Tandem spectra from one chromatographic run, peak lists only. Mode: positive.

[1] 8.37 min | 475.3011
307.1038 (100.0)
363.1686 (76.8)
325.1185 (25.9)
137.0059 (25.4)
364.1703 (20.5)
221.0886 (17.3)
152.9967 (17.0)
116.0484 (16.1)
257.1062 (15.8)
402.0633 (15.8)
308.1065 (15.6)
91.9782 (15.1)
472.3131 (14.6)
192.1117 (14.3)
251.0465 (14.1)
319.2014 (14.1)
112.0413 (13.8)
171.0069 (13.8)

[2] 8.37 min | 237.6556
130.9959 (100.0)
149.0053 (29.3)
163.1198 (21.9)
113.0375 (21.0)
109.0956 (20.1)
134.0495 (19.5)
212.1403 (18.6)
151.0088 (15.9)
221.1596 (15.9)
204.0587 (15.3)
132.9966 (14.4)
184.0061 (13.5)
185.1305 (13.5)
184.1033 (12.0)
207.0252 (11.7)
171.9417 (11.4)
189.1286 (11.4)
131.9981 (9.6)

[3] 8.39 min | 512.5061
256.2598 (100.0)
512.5038 (99.0)
283.2597 (95.4)
311.2886 (39.0)
257.2621 (28.6)
381.2715 (21.5)
284.2612 (20.8)
274.2730 (20.3)
378.2478 (18.9)
312.2938 (17.9)
381.7684 (17.4)
334.9058 (16.7)
372.7655 (15.7)
237.0916 (14.5)
371.2581 (14.5)
387.7597 (14.5)
74.9052 (14.3)
228.2245 (14.3)

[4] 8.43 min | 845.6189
845.6085 (100.0)
842.6441 (37.6)
807.9996 (34.9)
298.0859 (28.5)
712.9963 (28.5)
453.1749 (27.4)
491.1985 (27.4)
459.2175 (26.3)
809.0057 (26.3)
288.1975 (25.8)
299.2584 (25.3)
471.2542 (24.7)
307.1570 (24.2)
523.4727 (24.2)
570.8986 (24.2)
769.9614 (24.2)
429.2151 (23.7)
647.4943 (23.7)

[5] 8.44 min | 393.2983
149.0179 (100.0)
154.9310 (51.7)
362.9015 (48.3)
225.1061 (45.6)
105.0175 (42.2)
150.0201 (40.8)
347.2431 (40.8)
372.2619 (40.8)
216.9691 (40.1)
240.0228 (40.1)
314.1983 (40.1)
264.2595 (38.1)
295.1971 (38.1)
356.7350 (38.1)
98.9660 (37.4)
391.2025 (36.7)
172.9474 (35.4)
220.1280 (35.4)

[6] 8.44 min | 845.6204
807.9921 (100.0)
843.5159 (98.5)
228.1161 (86.4)
223.0838 (84.9)
579.3624 (84.9)
420.8777 (77.3)
297.0938 (72.7)
721.4890 (72.7)
509.3711 (71.2)
727.5833 (71.2)
757.4967 (71.2)
377.2495 (68.2)
475.2921 (68.2)
523.4724 (66.7)
533.3002 (66.7)
299.2479 (65.2)
650.4487 (65.2)
780.4135 (63.7)

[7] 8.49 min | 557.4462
378.7874 (100.0)
378.2863 (89.4)
380.2907 (17.1)
294.1623 (16.4)
379.2925 (10.9)
415.2422 (9.2)
398.7905 (8.4)
265.2469 (8.3)
171.9963 (8.1)
378.4446 (8.0)
380.7704 (8.0)
179.1748 (7.5)
547.3589 (7.5)
460.2838 (7.4)
557.4383 (7.4)
342.3115 (7.2)
381.4618 (7.2)
383.9020 (7.2)

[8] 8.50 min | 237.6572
130.9958 (100.0)
98.9691 (40.3)
112.9846 (36.8)
149.0084 (34.2)
219.0932 (27.7)
224.1192 (24.7)
208.9935 (21.6)
97.0985 (20.8)
109.0935 (20.8)
123.1121 (20.3)
162.9724 (19.0)
202.8836 (17.7)
223.1314 (16.9)
236.1418 (16.5)
95.0779 (16.0)
135.0233 (15.6)
167.0140 (15.1)
67.0512 (12.5)

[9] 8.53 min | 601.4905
601.4833 (100.0)
281.1003 (93.6)
178.9957 (78.8)
194.9917 (77.5)
197.0084 (40.3)
249.0744 (36.4)
267.0868 (34.7)
196.9696 (34.1)
283.0824 (33.0)
213.0020 (32.3)
210.9886 (30.0)
228.9984 (30.0)
180.9761 (27.2)
263.0919 (24.4)
449.2894 (24.4)
214.9829 (24.2)
198.9865 (23.1)
436.2806 (22.9)

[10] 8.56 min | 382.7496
372.2775 (100.0)
287.1202 (76.4)
368.2768 (68.8)
217.1363 (64.2)
210.9713 (63.2)
219.2081 (63.2)
265.1563 (62.3)
362.7805 (59.4)
363.2505 (58.5)
344.8672 (57.6)
359.2724 (54.7)
270.1526 (53.8)
95.0760 (52.8)
368.7581 (52.8)
194.0468 (51.9)
225.9548 (51.9)
381.2094 (51.9)
179.1429 (49.0)

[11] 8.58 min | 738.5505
361.2708 (100.0)
184.0664 (28.6)
381.2970 (23.9)
362.2737 (19.5)
269.2188 (17.4)
294.2817 (16.6)
133.0928 (14.6)
203.1691 (13.8)
185.0746 (12.4)
238.1432 (12.4)
201.1655 (11.7)
390.2980 (11.7)
198.0498 (11.2)
180.0493 (11.0)
219.2050 (10.6)
137.1307 (10.5)
362.3049 (10.5)
119.0814 (10.3)

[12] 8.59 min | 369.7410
347.7305 (100.0)
347.2333 (90.1)
356.2392 (66.1)
337.1986 (57.3)
268.9700 (45.0)
320.1900 (44.4)
267.1665 (43.3)
296.1821 (43.3)
329.2237 (39.2)
338.7258 (38.0)
147.1173 (37.4)
348.2178 (36.3)
349.2368 (36.3)
180.9609 (35.7)
341.2705 (35.7)
357.2387 (33.9)
329.7334 (33.3)
297.8831 (32.7)

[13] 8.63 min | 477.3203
152.9997 (100.0)
153.0498 (82.3)
171.0102 (81.4)
137.0016 (72.5)
365.0464 (62.8)
223.0577 (57.5)
257.1732 (54.9)
365.1946 (52.2)
179.9667 (50.4)
459.3327 (49.6)
153.9940 (47.8)
155.0178 (47.8)
225.0615 (47.8)
236.9566 (47.8)
401.4770 (47.8)
242.1793 (46.9)
240.0261 (46.0)
121.0107 (44.2)

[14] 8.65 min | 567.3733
277.1740 (100.0)
327.1591 (35.5)
279.1891 (30.6)
329.1745 (23.1)
328.1593 (16.8)
278.1772 (16.5)
280.1904 (6.8)
330.1731 (4.9)
567.3737 (4.8)
564.3586 (4.3)
547.4291 (4.1)
276.9244 (3.8)
449.2785 (3.8)
246.7646 (3.8)
246.9740 (3.2)
314.2726 (3.2)
329.9722 (3.1)
388.7748 (3.1)

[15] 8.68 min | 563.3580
327.1554 (100.0)
277.1740 (95.4)
561.3899 (43.7)
448.2683 (38.7)
388.2405 (34.5)
560.3848 (27.5)
77.9613 (22.5)
197.0755 (22.5)
503.3309 (22.5)
239.0916 (22.2)
276.1212 (21.5)
278.1407 (21.5)
286.1644 (21.1)
133.0952 (20.8)
317.1145 (20.4)
226.9487 (19.7)
277.1425 (19.7)
422.9850 (19.7)

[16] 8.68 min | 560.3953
560.3896 (100.0)
500.3751 (53.5)
197.0761 (52.7)
558.3768 (36.1)
179.0632 (34.9)
239.1083 (33.2)
449.2740 (31.5)
362.2008 (28.6)
263.2967 (27.8)
207.0651 (26.6)
477.2288 (25.7)
391.2813 (25.3)
253.1180 (24.9)
312.2934 (24.9)
336.1481 (24.9)
151.0698 (24.1)
195.1097 (24.1)
305.1781 (24.1)

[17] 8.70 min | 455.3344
153.0477 (100.0)
453.3141 (42.2)
171.0597 (40.2)
212.0127 (33.7)
131.1558 (31.2)
346.8724 (28.1)
255.1382 (27.1)
281.2449 (26.6)
330.1706 (26.6)
409.3641 (26.1)
287.1141 (25.6)
326.4036 (25.1)
359.2533 (25.1)
431.3318 (25.1)
344.1542 (24.1)
452.5013 (23.6)
156.9858 (22.1)
247.0019 (22.1)

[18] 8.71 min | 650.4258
590.3983 (100.0)
650.4225 (74.3)
597.2244 (73.5)
568.4157 (65.7)
591.3989 (35.9)
647.4296 (31.4)
348.2262 (28.6)
307.1462 (24.9)
396.2659 (23.7)
133.0744 (22.0)
291.2281 (22.0)
223.0909 (21.6)
387.2694 (21.6)
200.8708 (21.2)
541.1562 (21.2)
615.6075 (21.2)
356.2841 (20.8)
117.0299 (20.4)

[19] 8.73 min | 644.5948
391.3028 (100.0)
121.0064 (80.0)
392.3034 (57.5)
601.4818 (57.2)
152.9982 (43.7)
641.4761 (37.8)
642.4832 (37.5)
302.2000 (31.7)
137.0049 (30.8)
171.0074 (29.8)
407.2933 (23.4)
373.2931 (21.9)
138.0097 (21.5)
474.0833 (21.5)
154.9931 (20.9)
335.8930 (20.9)
277.1596 (20.6)
372.2758 (20.0)

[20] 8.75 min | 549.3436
549.3394 (100.0)
209.0424 (53.0)
193.0493 (37.4)
225.0724 (35.4)
490.3151 (33.6)
437.2180 (25.0)
293.1392 (24.5)
461.3279 (23.5)
489.3178 (18.1)
207.0621 (17.0)
210.0388 (16.4)
277.1630 (15.7)
226.0757 (14.9)
294.1400 (14.0)
386.9583 (12.6)
179.0627 (12.2)
183.1697 (12.2)
546.3779 (11.9)

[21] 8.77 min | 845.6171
845.6100 (100.0)
843.6431 (22.4)
624.3864 (18.2)
394.7603 (16.8)
473.1609 (16.0)
232.1121 (15.1)
842.7078 (15.1)
425.2345 (14.8)
430.0829 (14.8)
451.2373 (14.6)
842.5026 (14.6)
161.1286 (14.3)
279.0906 (14.3)
349.1293 (14.3)
227.0178 (14.0)
487.0888 (14.0)
553.4831 (14.0)
262.0747 (13.7)

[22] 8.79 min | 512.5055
283.2586 (100.0)
256.2589 (39.0)
285.2666 (21.2)
311.2945 (19.2)
228.2255 (19.0)
512.5068 (16.6)
380.7628 (13.1)
211.9376 (12.9)
509.2458 (12.5)
510.3463 (12.5)
337.2032 (12.1)
381.2910 (12.1)
423.4722 (11.9)
381.7790 (11.7)
284.2586 (11.5)
372.2695 (11.5)
373.2763 (11.5)
510.8723 (11.5)

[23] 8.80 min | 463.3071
351.1749 (100.0)
463.3021 (84.2)
139.0362 (62.4)
297.0289 (55.5)
207.9651 (54.4)
146.1200 (53.5)
434.7064 (53.5)
361.2474 (52.5)
375.1198 (52.5)
104.9972 (48.5)
295.2280 (46.5)
207.0566 (45.6)
341.1965 (44.6)
189.0574 (43.6)
194.9736 (42.6)
360.2519 (42.6)
461.2791 (42.6)
177.0666 (41.6)

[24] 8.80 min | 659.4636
372.2691 (100.0)
292.1473 (82.7)
389.2927 (77.4)
151.0797 (52.6)
318.1394 (49.6)
474.9781 (49.6)
390.2786 (48.1)
219.0992 (47.3)
372.9074 (46.6)
121.0086 (45.9)
378.2823 (45.9)
481.1878 (45.9)
186.1172 (42.8)
381.7768 (42.8)
598.4377 (42.8)
638.9518 (42.1)
599.4352 (41.4)
309.1827 (40.6)

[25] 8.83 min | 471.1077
153.0477 (100.0)
116.0474 (54.3)
171.0580 (48.1)
172.1123 (37.5)
173.1150 (33.2)
293.1668 (31.7)
138.0526 (30.8)
153.0744 (30.8)
210.1081 (30.8)
250.1073 (29.8)
362.2354 (28.4)
270.2480 (27.9)
239.0406 (27.4)
181.0439 (26.9)
401.3453 (26.9)
106.1051 (26.4)
135.0406 (26.4)
182.1109 (26.0)

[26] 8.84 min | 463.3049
463.2993 (100.0)
351.1747 (53.4)
352.1870 (20.8)
400.2141 (14.7)
160.8963 (12.7)
113.0523 (12.2)
324.3403 (12.2)
139.0291 (12.0)
215.1210 (12.0)
269.0223 (12.0)
176.9342 (11.8)
402.4701 (11.8)
352.2812 (11.5)
167.9835 (11.1)
295.1459 (11.1)
460.3394 (11.1)
407.2458 (10.9)
137.0515 (10.6)

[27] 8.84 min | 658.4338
658.4243 (100.0)
372.2689 (35.3)
138.0573 (32.7)
381.2765 (26.9)
348.2524 (25.2)
436.1634 (23.6)
261.0803 (23.0)
284.2828 (22.7)
407.2928 (22.7)
599.4292 (22.7)
293.1551 (21.0)
299.2446 (20.7)
572.3683 (20.7)
109.0581 (20.1)
217.1246 (19.7)
378.7660 (19.7)
446.9661 (19.7)
487.2863 (19.4)

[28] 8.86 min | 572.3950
572.3884 (100.0)
279.1889 (74.7)
266.1316 (39.5)
460.2644 (36.0)
400.2382 (28.2)
248.1254 (25.8)
512.3668 (24.2)
277.1752 (23.1)
166.0807 (19.6)
182.1862 (18.0)
329.1662 (17.2)
413.2704 (16.9)
269.2476 (16.7)
103.0693 (16.4)
180.0041 (16.4)
513.3712 (16.1)
460.2243 (15.6)
533.3511 (15.6)

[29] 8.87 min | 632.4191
632.4136 (100.0)
310.1591 (28.8)
313.1850 (26.0)
350.1412 (25.7)
601.4828 (25.4)
338.2343 (24.5)
284.1454 (19.4)
464.3565 (18.8)
478.3336 (18.8)
630.3862 (18.8)
163.1020 (17.9)
454.1496 (17.9)
335.2116 (17.6)
228.1373 (17.2)
491.2823 (17.2)
518.2626 (17.2)
251.0900 (16.9)
241.1339 (16.6)

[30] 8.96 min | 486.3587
374.2251 (100.0)
486.3532 (93.8)
375.2269 (22.8)
341.2343 (20.5)
331.1444 (18.7)
484.3050 (18.7)
216.0941 (17.8)
361.2591 (17.2)
255.0878 (16.7)
427.0091 (16.7)
304.2816 (16.4)
123.0350 (15.5)
262.0987 (15.5)
323.2166 (14.9)
109.0978 (14.6)
391.2858 (14.3)
441.3022 (14.3)
483.3712 (14.3)

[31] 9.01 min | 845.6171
845.6133 (100.0)
477.3163 (80.9)
622.3043 (31.9)
680.5184 (19.1)
442.1804 (18.6)
351.1101 (17.2)
225.0050 (16.9)
792.9534 (16.9)
473.4341 (16.3)
605.5555 (15.8)
376.0031 (15.5)
452.3899 (15.5)
492.1917 (15.5)
608.1824 (15.5)
367.2090 (15.2)
111.0705 (14.7)
664.2732 (14.7)
842.6517 (14.4)

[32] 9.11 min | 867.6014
477.3167 (100.0)
865.6245 (21.2)
478.3196 (20.9)
307.0751 (15.2)
643.2983 (12.3)
727.3311 (11.9)
355.0610 (11.7)
160.0922 (11.1)
560.3987 (10.7)
459.2854 (10.2)
399.1758 (9.8)
343.2138 (9.7)
385.1504 (9.7)
593.3264 (9.7)
473.3423 (9.5)
480.3206 (9.3)
477.5547 (9.2)
865.6980 (9.2)

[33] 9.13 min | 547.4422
209.0443 (100.0)
293.1385 (71.8)
193.0497 (55.0)
248.1243 (53.2)
277.1442 (52.3)
157.0782 (48.6)
211.0358 (43.2)
183.1677 (31.4)
131.9592 (30.0)
347.2285 (28.6)
106.9882 (28.2)
104.9952 (27.7)
194.9931 (26.8)
210.0431 (25.9)
164.9954 (25.5)
195.0482 (25.5)
149.9763 (24.5)
223.0572 (24.5)

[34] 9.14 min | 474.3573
474.3521 (100.0)
362.2278 (78.3)
137.0015 (43.7)
365.1968 (33.4)
250.1031 (30.3)
363.2342 (25.0)
223.0599 (23.9)
153.0482 (21.0)
449.2910 (16.9)
172.9998 (14.8)
306.1709 (14.8)
141.0847 (14.6)
104.9951 (14.3)
424.1725 (14.1)
121.0098 (13.4)
138.0012 (13.4)
250.9450 (13.1)
406.0062 (13.1)

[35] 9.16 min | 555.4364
391.2795 (100.0)
236.1231 (98.3)
167.0436 (57.1)
392.2867 (52.7)
252.1188 (51.7)
356.0647 (51.7)
387.9694 (43.9)
237.1281 (43.4)
239.0929 (43.4)
175.0549 (34.6)
387.0114 (34.6)
158.0697 (34.1)
258.1503 (34.1)
299.2446 (34.1)
300.0664 (34.1)
339.0580 (34.1)
372.9995 (34.1)
234.1086 (33.5)

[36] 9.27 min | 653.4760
292.1512 (100.0)
310.1591 (59.1)
246.1425 (40.9)
293.1534 (40.2)
274.1400 (35.1)
256.1292 (32.1)
311.1642 (29.1)
275.1478 (19.8)
352.1709 (17.9)
407.3462 (17.0)
177.1248 (15.6)
418.9917 (15.6)
134.0863 (14.9)
598.3973 (14.9)
341.2322 (14.4)
364.2864 (14.4)
599.5039 (14.4)
331.1150 (14.0)

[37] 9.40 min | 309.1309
123.0394 (100.0)
226.1284 (100.0)
119.0794 (92.1)
211.1073 (90.5)
161.0908 (87.3)
306.1573 (87.3)
91.0418 (85.7)
103.1098 (84.1)
152.9982 (84.1)
171.0143 (79.4)
192.1725 (79.4)
253.2196 (79.4)
109.0915 (76.2)
156.0104 (71.4)
121.0086 (60.3)
137.0007 (58.7)
272.9494 (58.7)
147.0379 (54.0)

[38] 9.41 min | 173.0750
160.0946 (100.0)
128.0574 (74.7)
159.0857 (63.7)
145.0722 (43.8)
146.0912 (41.1)
120.0737 (39.0)
155.0534 (39.0)
158.0883 (37.7)
117.0516 (37.0)
134.9356 (37.0)
127.8593 (35.6)
91.9839 (34.3)
131.0580 (31.5)
115.0454 (30.8)
104.0412 (30.1)
116.0442 (30.1)
148.1062 (28.1)
117.0666 (26.7)

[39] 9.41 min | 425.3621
425.3599 (100.0)
357.1452 (17.6)
419.2578 (16.2)
215.0278 (16.0)
227.0928 (15.4)
206.9422 (14.6)
414.9427 (14.4)
289.1443 (14.1)
157.0933 (13.6)
172.9816 (13.0)
423.2023 (13.0)
149.1224 (12.5)
367.1898 (12.2)
227.0599 (11.7)
292.8912 (11.4)
122.0219 (11.2)
225.0348 (10.9)
417.1422 (10.6)

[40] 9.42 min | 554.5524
554.5522 (100.0)
270.2742 (54.3)
271.2747 (32.7)
552.6331 (31.3)
311.2922 (28.1)
551.6436 (26.6)
507.4025 (23.0)
303.2227 (22.7)
211.0206 (22.3)
299.0693 (22.3)
529.3112 (21.9)
181.0387 (21.2)
387.9438 (20.9)
201.9809 (20.5)
398.7591 (20.5)
331.1588 (20.1)
311.3487 (19.8)
551.3839 (19.8)

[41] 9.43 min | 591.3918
591.3859 (100.0)
213.0712 (36.4)
533.3861 (23.1)
310.3086 (20.5)
531.3661 (19.2)
215.0803 (14.3)
285.1626 (13.2)
400.2422 (13.0)
392.8614 (12.8)
262.1134 (12.4)
312.0862 (12.4)
237.1466 (12.2)
400.9750 (12.2)
225.1362 (11.8)
459.3243 (11.8)
214.0730 (11.6)
337.3263 (11.6)
360.1782 (11.6)

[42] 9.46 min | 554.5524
311.2903 (100.0)
554.5473 (95.7)
270.2755 (58.7)
298.3023 (56.0)
552.6283 (39.3)
271.2774 (37.3)
284.2660 (34.9)
283.2554 (34.1)
390.9610 (31.0)
270.3073 (27.0)
355.0806 (27.0)
551.3553 (25.8)
177.1089 (24.6)
258.1407 (22.2)
355.0712 (21.8)
264.2628 (21.4)
313.1677 (21.4)
357.0659 (21.4)

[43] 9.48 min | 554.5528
270.2742 (100.0)
554.5484 (100.0)
311.2931 (40.7)
551.6262 (37.9)
283.2589 (26.9)
404.9750 (22.2)
405.9781 (18.6)
311.1799 (17.2)
417.0525 (17.2)
312.3216 (16.9)
402.9476 (16.6)
475.4833 (16.3)
241.0906 (15.8)
299.3066 (15.8)
127.1022 (15.2)
173.1124 (14.7)
235.1562 (14.7)
313.2012 (14.4)

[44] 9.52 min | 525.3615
313.1786 (100.0)
525.3551 (57.0)
285.1449 (48.1)
78.9464 (37.4)
522.5855 (36.9)
286.1499 (36.5)
279.1471 (29.0)
162.0188 (28.0)
226.0775 (27.1)
235.1666 (27.1)
251.1374 (25.7)
123.1100 (24.3)
167.1028 (24.3)
287.1448 (22.9)
409.2761 (22.9)
213.1152 (22.4)
236.1794 (22.4)
258.2766 (22.0)

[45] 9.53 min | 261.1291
175.0553 (100.0)
246.1141 (79.2)
132.8291 (69.8)
261.1279 (68.8)
110.0975 (67.7)
219.1228 (60.5)
233.0953 (60.5)
159.0844 (57.3)
160.0646 (53.1)
120.0802 (50.0)
106.0621 (47.9)
199.0873 (42.7)
129.0567 (41.7)
225.0376 (41.7)
161.0832 (36.5)
204.8609 (35.4)
247.1193 (34.4)
248.1197 (31.3)

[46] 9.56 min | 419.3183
149.0181 (100.0)
150.0196 (63.9)
121.0917 (36.5)
150.9794 (23.1)
157.0283 (23.1)
356.1116 (22.0)
148.9984 (21.2)
279.9620 (20.4)
203.0537 (20.0)
201.0148 (19.2)
307.1953 (19.2)
349.1961 (19.2)
211.0262 (18.8)
140.9783 (18.0)
225.0584 (18.0)
251.0783 (17.7)
215.0189 (16.9)
121.0217 (16.5)

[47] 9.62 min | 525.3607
313.1726 (100.0)
285.1466 (85.3)
207.0593 (37.2)
263.2191 (35.5)
247.1802 (33.9)
267.1620 (33.9)
406.7198 (32.8)
286.3057 (31.7)
314.1912 (30.6)
267.1263 (29.0)
240.2599 (28.4)
316.1727 (28.4)
231.0673 (26.8)
452.2094 (26.2)
141.0822 (25.1)
522.4213 (25.1)
161.0982 (24.6)
225.0732 (24.0)

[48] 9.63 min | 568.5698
568.5663 (100.0)
283.2632 (59.0)
312.3210 (47.5)
310.3029 (37.6)
284.2932 (36.3)
329.1671 (32.9)
404.9784 (30.9)
311.3067 (23.0)
209.0682 (21.0)
267.0872 (20.3)
433.3589 (20.0)
281.3350 (19.7)
299.3029 (18.6)
372.9954 (18.6)
373.9874 (18.6)
497.4661 (18.6)
313.3193 (18.3)
193.0438 (18.0)

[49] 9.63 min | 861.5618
527.2970 (100.0)
471.2338 (86.1)
415.1692 (76.9)
581.2396 (71.5)
675.3524 (39.1)
861.5594 (31.8)
528.3060 (29.3)
858.5298 (28.8)
381.1633 (28.3)
563.2243 (26.4)
583.3748 (23.6)
355.0642 (23.4)
676.3574 (23.1)
184.0672 (22.6)
416.1876 (22.0)
472.2409 (22.0)
582.2353 (21.2)
320.1722 (20.7)

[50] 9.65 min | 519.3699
519.3647 (100.0)
407.2399 (53.3)
363.1745 (13.7)
151.1065 (12.4)
463.3149 (12.4)
325.2186 (11.9)
329.1665 (11.5)
277.1129 (11.3)
240.0043 (11.1)
434.2499 (11.1)
497.1733 (11.1)
285.2597 (10.8)
337.1993 (10.8)
173.0285 (10.6)
309.1195 (10.6)
409.2559 (10.6)
326.9143 (10.4)
348.6905 (10.4)

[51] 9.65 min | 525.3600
313.1767 (100.0)
285.1462 (73.9)
347.7290 (32.0)
270.2375 (30.5)
460.9583 (29.6)
334.9490 (27.6)
497.7946 (26.6)
258.2845 (26.1)
398.2343 (25.6)
268.2591 (25.1)
314.1779 (24.6)
199.1461 (23.6)
431.2162 (23.6)
193.1498 (23.2)
299.3064 (23.2)
240.2695 (22.7)
284.1418 (22.7)
410.1697 (22.7)

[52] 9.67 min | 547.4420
209.0443 (100.0)
293.1376 (66.2)
193.0485 (33.7)
210.0443 (28.1)
211.0599 (27.9)
461.3330 (19.0)
445.3330 (17.5)
294.1396 (16.1)
547.4354 (16.0)
277.1499 (15.0)
194.0506 (14.1)
463.3376 (14.1)
462.3313 (13.9)
277.1773 (9.9)
195.0455 (9.8)
295.1719 (9.1)
465.3386 (8.8)
165.0336 (8.6)

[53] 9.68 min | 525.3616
313.1774 (100.0)
285.1468 (57.7)
314.1816 (28.1)
287.1440 (19.2)
286.1472 (18.6)
133.0837 (16.5)
219.1705 (13.2)
165.1614 (12.8)
190.1202 (12.4)
225.0699 (12.4)
131.0670 (12.2)
523.2358 (11.3)
522.3669 (10.9)
522.6807 (10.7)
327.2562 (10.5)
62.0516 (9.9)
523.6041 (9.9)
149.1247 (9.7)

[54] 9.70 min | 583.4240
225.0715 (100.0)
197.0727 (24.5)
207.0637 (18.2)
161.0518 (17.7)
211.0545 (17.1)
581.3900 (14.8)
179.0668 (13.9)
514.1510 (12.3)
281.1359 (12.0)
385.1075 (11.6)
404.9524 (11.6)
211.0233 (11.4)
93.9637 (11.2)
264.1176 (10.8)
299.1413 (10.8)
90.0458 (10.6)
402.0430 (10.6)
212.0534 (10.4)

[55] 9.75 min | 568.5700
568.5630 (100.0)
311.2900 (37.5)
312.3210 (33.7)
284.2915 (32.1)
283.2591 (29.8)
285.2927 (16.9)
313.3274 (11.3)
329.1732 (10.5)
312.2935 (10.0)
282.2730 (9.5)
281.2885 (7.9)
331.1645 (7.1)
313.1778 (6.1)
293.6985 (5.7)
299.3008 (5.4)
312.3512 (5.4)
256.2593 (5.3)
312.1704 (5.3)

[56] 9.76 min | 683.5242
308.1446 (100.0)
251.0887 (39.2)
519.3633 (31.3)
306.1333 (26.0)
478.3228 (20.7)
520.3741 (19.5)
381.2210 (16.7)
141.1745 (15.8)
382.2255 (15.5)
408.2904 (15.5)
168.9855 (15.3)
244.1400 (14.8)
184.9867 (14.6)
228.1582 (14.6)
280.1591 (14.4)
235.1348 (14.1)
326.1523 (14.1)
510.8812 (14.1)

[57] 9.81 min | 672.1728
299.0590 (100.0)
223.0575 (61.5)
356.0706 (46.0)
415.0361 (44.5)
355.0685 (43.6)
357.0770 (40.3)
224.0596 (39.4)
281.0464 (27.2)
244.1927 (23.0)
266.9951 (20.6)
301.0611 (20.3)
281.0182 (19.7)
299.0832 (18.8)
523.9779 (18.5)
418.3128 (17.6)
128.0618 (17.3)
520.3636 (17.3)
520.9447 (17.3)

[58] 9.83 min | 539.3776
313.1769 (100.0)
299.1618 (88.9)
539.3761 (39.8)
311.2892 (29.7)
314.1841 (28.0)
284.2959 (26.4)
256.2619 (26.0)
301.1678 (24.2)
300.1656 (20.2)
263.1909 (19.4)
299.2201 (19.1)
249.1784 (17.4)
250.2001 (15.6)
408.3140 (15.1)
537.5748 (14.9)
298.1622 (14.4)
165.1332 (13.9)
263.1608 (13.6)

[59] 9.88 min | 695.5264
320.1466 (100.0)
693.6125 (26.1)
321.1488 (24.9)
376.2085 (15.9)
322.1464 (12.8)
274.1407 (9.4)
322.1180 (8.0)
640.4520 (7.8)
675.6011 (7.7)
186.1226 (7.3)
82.8782 (6.9)
393.2674 (6.7)
161.1261 (6.6)
214.1591 (6.1)
224.1252 (6.1)
246.9895 (5.7)
258.1407 (5.7)
195.0764 (5.6)

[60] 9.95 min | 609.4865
276.1187 (100.0)
204.1342 (38.5)
294.1327 (25.5)
205.1387 (20.7)
202.1184 (17.5)
121.0589 (16.2)
502.3095 (15.2)
174.1229 (15.0)
277.1193 (14.5)
248.1223 (13.7)
255.0082 (13.0)
355.0913 (12.6)
355.0642 (11.8)
224.0627 (11.5)
326.9685 (11.3)
257.9778 (11.1)
607.3971 (11.1)
387.9632 (11.0)

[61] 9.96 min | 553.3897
313.1772 (100.0)
550.6258 (82.9)
551.6211 (57.8)
270.2779 (40.4)
311.1667 (26.7)
312.1643 (24.8)
263.2290 (21.1)
211.0407 (19.9)
310.1595 (19.6)
534.3947 (18.9)
300.0644 (17.4)
167.9887 (17.1)
314.1950 (17.1)
223.0602 (16.8)
300.2919 (16.8)
171.8191 (16.5)
551.3669 (16.5)
296.2888 (15.8)

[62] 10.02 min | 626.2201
355.0692 (100.0)
356.0707 (37.3)
285.0096 (27.9)
223.0596 (27.5)
299.0589 (27.2)
357.0633 (25.3)
371.0950 (21.8)
359.0272 (15.9)
298.0783 (14.9)
386.9662 (14.3)
301.0628 (14.0)
430.0952 (14.0)
281.0515 (13.7)
300.0592 (13.0)
429.1002 (13.0)
266.9901 (12.8)
341.0176 (12.8)
624.6240 (12.8)

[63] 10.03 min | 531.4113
104.9936 (100.0)
493.2069 (47.7)
123.0031 (29.9)
473.3559 (18.1)
326.0843 (17.8)
529.3718 (17.8)
529.4141 (17.8)
194.9909 (17.5)
374.8541 (17.5)
283.2575 (17.2)
211.0177 (15.7)
244.7778 (15.7)
113.1222 (15.4)
287.0168 (15.4)
228.9976 (15.1)
244.9615 (14.8)
296.0663 (14.5)
510.1623 (14.5)

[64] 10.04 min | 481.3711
481.3685 (100.0)
313.1792 (93.6)
263.1970 (53.4)
478.4123 (43.1)
289.2628 (17.2)
219.1642 (16.6)
312.1722 (16.6)
456.1959 (15.5)
138.9988 (15.2)
311.2870 (15.2)
231.9820 (14.3)
289.1139 (14.0)
479.3354 (14.0)
133.0977 (13.7)
454.7226 (13.4)
142.1503 (13.1)
274.2461 (13.1)
314.1671 (13.1)

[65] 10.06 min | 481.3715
481.3675 (100.0)
263.1947 (55.8)
313.1755 (28.0)
264.2001 (7.9)
312.1716 (7.6)
424.7958 (6.4)
281.2019 (5.7)
415.8185 (5.7)
211.0842 (5.4)
429.2195 (5.4)
232.9374 (5.3)
123.1144 (5.2)
271.3214 (5.1)
370.8281 (5.1)
475.7613 (5.0)
120.1587 (4.9)
436.1264 (4.8)
371.7852 (4.7)

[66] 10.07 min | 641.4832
641.4777 (100.0)
601.4814 (67.8)
137.0005 (63.3)
602.4866 (60.1)
391.3044 (48.9)
392.2993 (37.0)
311.2924 (28.3)
604.4821 (25.4)
393.3040 (24.8)
522.9451 (24.8)
152.9948 (22.8)
603.4919 (22.8)
408.3123 (21.9)
404.9715 (21.5)
381.2562 (21.2)
154.8990 (19.9)
296.1861 (19.9)
250.0823 (19.6)

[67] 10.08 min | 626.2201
355.0665 (100.0)
299.0594 (51.6)
356.0680 (45.6)
223.0594 (41.7)
359.0237 (38.0)
357.0675 (26.1)
335.2165 (25.3)
281.0483 (23.3)
285.0071 (21.1)
297.0762 (20.1)
371.0985 (19.9)
282.0483 (16.7)
341.0153 (16.3)
300.0567 (16.0)
224.0627 (14.6)
429.0872 (13.0)
430.0862 (12.1)
225.0416 (11.8)

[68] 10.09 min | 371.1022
266.9958 (100.0)
281.0477 (92.4)
299.0568 (74.4)
268.9714 (47.1)
368.4234 (47.1)
285.0058 (41.9)
283.0252 (39.5)
132.0873 (37.8)
146.0047 (37.2)
338.2344 (37.2)
250.9609 (36.0)
139.1325 (35.5)
144.9847 (34.9)
347.2287 (33.7)
369.4372 (33.7)
162.9776 (32.6)
121.0590 (32.0)
198.9975 (31.4)

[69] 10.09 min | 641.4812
391.3033 (100.0)
641.4778 (78.9)
121.0076 (40.7)
601.4866 (37.8)
281.1052 (35.2)
213.0031 (34.8)
408.3027 (30.7)
602.4862 (30.0)
604.4826 (29.6)
392.3030 (27.8)
500.0038 (27.4)
410.3395 (26.7)
602.5292 (26.7)
133.0792 (24.8)
625.5725 (24.8)
186.1173 (24.4)
184.0574 (23.7)
351.1920 (23.7)

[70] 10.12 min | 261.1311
175.0557 (100.0)
176.0593 (51.5)
188.0667 (38.9)
189.0902 (37.7)
220.1016 (37.7)
96.0739 (33.5)
248.1244 (32.3)
185.0060 (31.1)
147.0564 (30.5)
137.0958 (29.9)
234.1108 (25.1)
246.1242 (24.0)
243.1493 (22.2)
245.1108 (22.2)
247.1209 (21.6)
187.2044 (21.0)
244.0809 (19.8)
258.1152 (14.4)

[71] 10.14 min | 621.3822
313.1778 (100.0)
601.4816 (54.9)
553.3882 (45.1)
602.4852 (38.1)
554.3932 (37.6)
603.4811 (35.7)
178.9956 (28.6)
213.0023 (24.1)
199.0040 (18.4)
553.4642 (18.4)
604.4890 (18.0)
555.4019 (17.2)
345.2229 (16.8)
297.0877 (16.5)
210.9873 (16.3)
267.0872 (15.2)
281.1037 (14.4)
164.9813 (13.3)

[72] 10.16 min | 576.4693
104.9928 (100.0)
123.0085 (30.5)
105.9945 (27.4)
251.0681 (24.7)
169.1927 (24.2)
345.2021 (23.7)
573.3779 (23.7)
127.1449 (22.6)
177.0137 (22.6)
268.1096 (22.6)
574.5652 (22.6)
325.0791 (21.6)
347.2028 (21.1)
386.9647 (21.1)
106.9903 (20.5)
573.4598 (20.5)
531.3888 (18.9)
574.4483 (18.4)

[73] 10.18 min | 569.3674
311.2942 (100.0)
284.2914 (55.2)
404.9486 (52.2)
476.4035 (49.2)
358.9557 (48.5)
312.3247 (45.5)
249.1455 (42.5)
566.6568 (41.0)
244.1338 (39.5)
311.6645 (38.8)
303.3161 (38.0)
89.1250 (36.6)
299.2955 (36.6)
533.4062 (33.6)
133.0792 (32.8)
417.0688 (32.8)
279.1670 (31.3)
283.2650 (31.3)

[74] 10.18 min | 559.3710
556.3939 (100.0)
315.1753 (60.7)
557.3924 (41.1)
316.1795 (32.4)
559.3633 (30.1)
475.2760 (18.0)
475.7718 (15.9)
476.7701 (15.6)
476.2664 (14.9)
555.3923 (14.4)
313.1815 (13.3)
345.2016 (12.6)
531.4014 (11.4)
391.1791 (11.2)
419.1360 (10.7)
532.4173 (10.3)
348.1238 (10.1)
314.1738 (9.9)

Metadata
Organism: Homo sapiens
Instrument: maXis
Clinical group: cystic fibrosis
Extract: ethyl acetate then methanol
Material: sputum
Data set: Old Sputum Longitudinal
